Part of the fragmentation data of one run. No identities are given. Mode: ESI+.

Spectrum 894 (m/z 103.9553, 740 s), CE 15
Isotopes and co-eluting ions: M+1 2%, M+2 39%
70.772; 100 / 58.058; 88

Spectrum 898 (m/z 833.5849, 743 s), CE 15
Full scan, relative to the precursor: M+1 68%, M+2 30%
833.588; 100 / 797.346; 3 / 793.896; 3 / 679.627; 3 / 652.559; 2 / 651.521; 4 / 636.866; 3 / 613.994; 3 / 601.524; 4 / 591.361; 3 / 572.776; 2 / 568.949; 3 / 551.210; 3 / 541.756; 2 / 479.417; 2 / 328.055; 3 / 275.214; 3 / 260.285; 3

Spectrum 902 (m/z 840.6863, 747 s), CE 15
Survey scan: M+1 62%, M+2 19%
821.490; 41 / 817.623; 57 / 692.375; 49 / 650.799; 47 / 618.553; 46 / 539.065; 44 / 505.229; 60 / 487.301; 35 / 454.319; 37 / 325.862; 40 / 278.286; 49 / 227.144; 42 / 197.081; 100 / 183.115; 62 / 173.129; 41 / 167.960; 88 / 161.857; 78 / 142.113; 45

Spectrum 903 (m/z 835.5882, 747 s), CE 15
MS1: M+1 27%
835.593; 100 / 812.407; 5 / 750.543; 4 / 750.457; 4 / 694.362; 4 / 686.303; 6 / 654.665; 3 / 652.531; 13 / 652.319; 3 / 651.544; 12 / 651.525; 3 / 577.515; 4 / 506.330; 4 / 482.673; 4 / 385.277; 4 / 312.666; 3 / 217.116; 3 / 192.819; 4

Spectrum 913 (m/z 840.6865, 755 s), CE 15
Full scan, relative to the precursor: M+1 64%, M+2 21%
678.665; 49 / 654.559; 100 / 614.329; 73 / 592.399; 58 / 583.464; 59 / 571.474; 90 / 527.413; 49 / 505.234; 81 / 459.249; 68 / 457.234; 49 / 439.221; 63 / 438.525; 54 / 385.281; 53 / 367.286; 53 / 314.307; 64 / 179.110; 49 / 93.068; 51 / 50.071; 52

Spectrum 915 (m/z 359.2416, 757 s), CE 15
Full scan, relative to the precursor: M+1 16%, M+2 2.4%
359.241; 100 / 313.151; 7 / 306.747; 9 / 303.110; 6 / 290.262; 7 / 268.120; 5 / 263.711; 4 / 260.229; 7 / 259.192; 9 / 198.769; 6 / 182.084; 12 / 159.074; 7 / 112.111; 9 / 98.910; 4

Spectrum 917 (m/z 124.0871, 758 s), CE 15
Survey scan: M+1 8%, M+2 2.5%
124.087; 100 / 103.950; 16 / 100.931; 14 / 91.004; 21 / 83.060; 28 / 75.949; 12 / 75.912; 10 / 69.046; 27 / 67.058; 15 / 66.913; 13 / 65.090; 16 / 65.038; 10 / 62.983; 16 / 60.091; 11 / 59.989; 18 / 57.911; 11 / 50.920; 11 / 50.066; 14

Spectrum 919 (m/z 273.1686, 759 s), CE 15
273.168; 100 / 225.147; 10 / 214.059; 10 / 209.751; 23 / 193.059; 12 / 174.110; 10 / 167.068; 23 / 146.062; 17 / 145.860; 10 / 141.067; 14 / 119.072; 14 / 109.077; 23 / 105.895; 16 / 87.064; 12 / 65.090; 13

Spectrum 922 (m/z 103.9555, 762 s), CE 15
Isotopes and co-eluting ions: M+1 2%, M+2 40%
101.007; 55 / 98.035; 58 / 95.939; 57 / 91.953; 100 / 81.899; 70 / 65.920; 59 / 62.981; 60 / 58.989; 50 / 58.977; 58 / 58.956; 38 / 58.888; 38 / 57.078; 50 / 55.067; 37 / 54.928; 43 / 51.071; 43 / 51.048; 40

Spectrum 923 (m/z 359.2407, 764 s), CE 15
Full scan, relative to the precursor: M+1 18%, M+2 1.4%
359.239; 100 / 317.262; 4 / 268.301; 3 / 241.145; 3 / 200.176; 6 / 196.094; 3 / 145.102; 3 / 119.083; 4 / 118.039; 3

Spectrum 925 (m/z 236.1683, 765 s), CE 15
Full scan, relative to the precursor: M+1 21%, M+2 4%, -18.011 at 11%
223.100; 40 / 219.986; 25 / 195.149; 47 / 175.085; 49 / 174.103; 37 / 165.148; 35 / 160.071; 26 / 157.077; 100 / 149.121; 32 / 143.087; 47 / 136.090; 39 / 117.072; 28 / 87.063; 33 / 64.930; 31

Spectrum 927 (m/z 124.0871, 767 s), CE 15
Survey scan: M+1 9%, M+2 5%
124.087; 100 / 118.841; 15 / 108.842; 19 / 108.066; 23 / 104.034; 20 / 101.850; 16 / 90.942; 19 / 86.121; 18 / 83.058; 14 / 82.971; 20 / 74.963; 15 / 67.985; 22 / 62.066; 15 / 58.942; 23 / 55.018; 23 / 54.968; 40

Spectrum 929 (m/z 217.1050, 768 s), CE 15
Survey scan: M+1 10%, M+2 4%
203.922; 29 / 203.115; 42 / 177.141; 67 / 174.123; 29 / 163.032; 27 / 161.110; 59 / 160.925; 27 / 160.093; 49 / 160.088; 36 / 150.102; 35 / 148.112; 36 / 147.092; 30 / 143.074; 100 / 132.871; 53 / 128.059; 41 / 123.093; 50 / 109.037; 70 / 79.053; 41

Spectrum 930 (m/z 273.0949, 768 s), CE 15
273.094; 100 / 242.171; 67 / 233.129; 69 / 232.132; 43 / 230.165; 37 / 216.147; 43 / 191.107; 45 / 189.142; 47 / 181.083; 84 / 179.095; 63 / 176.987; 41 / 162.102; 41 / 147.087; 57 / 138.073; 39 / 136.075; 39 / 131.062; 57 / 119.086; 53 / 108.043; 75

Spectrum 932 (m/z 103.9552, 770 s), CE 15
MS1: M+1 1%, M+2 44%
82.902; 23 / 79.013; 100 / 78.033; 26 / 73.023; 28 / 69.006; 30 / 66.905; 25 / 51.900; 26 / 50.027; 31

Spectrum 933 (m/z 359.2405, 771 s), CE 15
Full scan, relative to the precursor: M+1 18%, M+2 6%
359.246; 25 / 359.238; 100 / 326.118; 13 / 316.142; 6 / 314.113; 11 / 288.114; 8 / 274.128; 5 / 212.146; 5 / 190.096; 8 / 176.078; 6 / 160.087; 5

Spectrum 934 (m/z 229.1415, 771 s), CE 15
215.152; 29 / 215.082; 33 / 206.203; 36 / 201.101; 29 / 200.111; 45 / 191.125; 39 / 188.118; 53 / 172.089; 32 / 161.084; 30 / 159.093; 52 / 149.089; 36 / 149.081; 52 / 148.086; 64 / 147.094; 39 / 145.074; 33 / 129.071; 27 / 122.098; 100 / 97.073; 29

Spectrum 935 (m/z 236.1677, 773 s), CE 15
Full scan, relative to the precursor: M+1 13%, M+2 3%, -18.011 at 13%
229.131; 28 / 221.124; 32 / 185.106; 51 / 182.052; 51 / 181.078; 26 / 177.092; 49 / 168.083; 58 / 161.108; 100 / 140.051; 51 / 135.089; 86 / 135.055; 30 / 121.076; 33 / 104.071; 39 / 56.051; 47

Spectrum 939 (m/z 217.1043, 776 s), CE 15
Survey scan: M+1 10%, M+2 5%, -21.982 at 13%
217.103; 53 / 177.097; 45 / 177.048; 88 / 175.082; 57 / 163.119; 70 / 162.101; 85 / 161.107; 70 / 149.104; 42 / 148.112; 100 / 143.078; 45 / 131.071; 42 / 129.071; 52 / 128.064; 94 / 117.057; 48 / 111.882; 45 / 109.076; 72 / 94.065; 45 / 91.054; 55

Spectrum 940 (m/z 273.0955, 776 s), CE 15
273.099; 100 / 231.149; 34 / 226.084; 34 / 213.109; 36 / 202.072; 65 / 201.046; 52 / 189.106; 45 / 189.091; 50 / 187.124; 33 / 186.107; 33 / 180.100; 40 / 159.088; 45 / 123.092; 36 / 121.882; 57 / 121.038; 64 / 106.053; 48 / 105.071; 50 / 103.043; 36

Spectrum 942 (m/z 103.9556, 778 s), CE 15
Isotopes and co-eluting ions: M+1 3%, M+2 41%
99.123; 31 / 98.122; 96 / 93.895; 53 / 91.879; 100 / 83.018; 48 / 82.967; 64 / 81.055; 58 / 78.881; 47 / 67.902; 57 / 62.006; 44 / 60.917; 33 / 60.009; 60 / 55.917; 33 / 54.921; 44 / 50.029; 42

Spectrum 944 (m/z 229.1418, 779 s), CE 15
215.088; 55 / 200.095; 45 / 198.196; 48 / 184.104; 85 / 174.127; 43 / 172.084; 75 / 170.080; 88 / 164.120; 63 / 160.088; 43 / 154.099; 73 / 149.117; 98 / 149.068; 60 / 147.089; 58 / 146.091; 53 / 145.073; 68 / 120.071; 100 / 118.061; 78 / 118.051; 93

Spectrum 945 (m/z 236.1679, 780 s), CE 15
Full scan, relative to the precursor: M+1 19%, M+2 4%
236.169; 88 / 223.065; 63 / 222.097; 54 / 171.039; 56 / 169.075; 46 / 153.956; 93 / 148.090; 80 / 142.124; 39 / 89.040; 100 / 87.062; 61

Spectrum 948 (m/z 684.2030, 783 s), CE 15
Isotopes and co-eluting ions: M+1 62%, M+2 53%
429.092; 36 / 429.084; 34 / 356.069; 18 / 355.070; 36 / 343.016; 17 / 342.023; 26 / 342.012; 17 / 341.016; 100 / 341.009; 26 / 324.984; 11 / 281.051; 20 / 266.997; 23 / 222.085; 17 / 221.085; 39 / 207.031; 16 / 149.043; 11 / 147.065; 13 / 73.046; 10

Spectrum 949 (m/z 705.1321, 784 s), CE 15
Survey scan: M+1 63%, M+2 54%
705.132; 100 / 677.463; 8 / 661.061; 7 / 654.330; 6 / 637.244; 10 / 608.632; 6 / 556.960; 9 / 551.322; 7 / 518.196; 8 / 501.657; 8 / 479.292; 9 / 340.293; 6 / 339.296; 6 / 325.353; 11 / 293.728; 6 / 236.931; 19 / 179.042; 7 / 51.042; 8

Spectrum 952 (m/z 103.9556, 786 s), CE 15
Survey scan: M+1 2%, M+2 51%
102.117; 64 / 90.049; 53 / 89.977; 89 / 89.878; 54 / 80.905; 100 / 77.925; 61 / 75.103; 50 / 68.038; 50 / 64.996; 68 / 62.078; 57 / 58.088; 53 / 58.061; 50 / 57.067; 82 / 57.009; 75 / 56.979; 62 / 55.906; 57 / 55.901; 68 / 52.905; 54

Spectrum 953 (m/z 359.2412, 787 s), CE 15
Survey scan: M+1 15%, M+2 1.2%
359.240; 100 / 357.356; 13 / 349.297; 5 / 347.040; 5 / 338.664; 5 / 326.970; 8 / 318.170; 6 / 317.208; 6 / 285.112; 7 / 282.771; 5 / 271.211; 7 / 217.223; 13 / 215.032; 5 / 184.205; 11 / 137.060; 7 / 135.092; 5 / 107.090; 6 / 84.940; 5

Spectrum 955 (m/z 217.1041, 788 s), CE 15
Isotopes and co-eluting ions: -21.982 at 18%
189.990; 45 / 187.088; 49 / 178.099; 62 / 172.087; 51 / 171.095; 47 / 163.084; 87 / 163.071; 53 / 162.131; 83 / 162.105; 51 / 161.096; 70 / 151.095; 55 / 149.111; 70 / 137.082; 77 / 133.079; 60 / 117.058; 74 / 115.052; 43 / 108.083; 100 / 68.095; 57

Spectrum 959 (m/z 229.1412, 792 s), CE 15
229.144; 42 / 229.139; 61 / 214.149; 65 / 213.128; 41 / 213.112; 67 / 204.122; 51 / 189.115; 88 / 187.121; 55 / 186.095; 43 / 172.085; 86 / 172.079; 40 / 159.088; 45 / 158.072; 37 / 148.088; 100 / 131.060; 99 / 131.052; 69 / 108.056; 59 / 66.034; 61

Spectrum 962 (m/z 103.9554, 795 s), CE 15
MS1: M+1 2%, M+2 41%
100.970; 58 / 99.897; 53 / 90.037; 89 / 86.985; 100 / 84.903; 61 / 79.916; 58 / 78.113; 97 / 74.922; 56 / 72.095; 63 / 64.056; 81 / 63.920; 44 / 62.957; 81 / 62.886; 61 / 60.020; 44 / 56.992; 53 / 55.043; 49 / 53.958; 100 / 50.070; 58

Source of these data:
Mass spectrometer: Waters SYNAPT G2-S
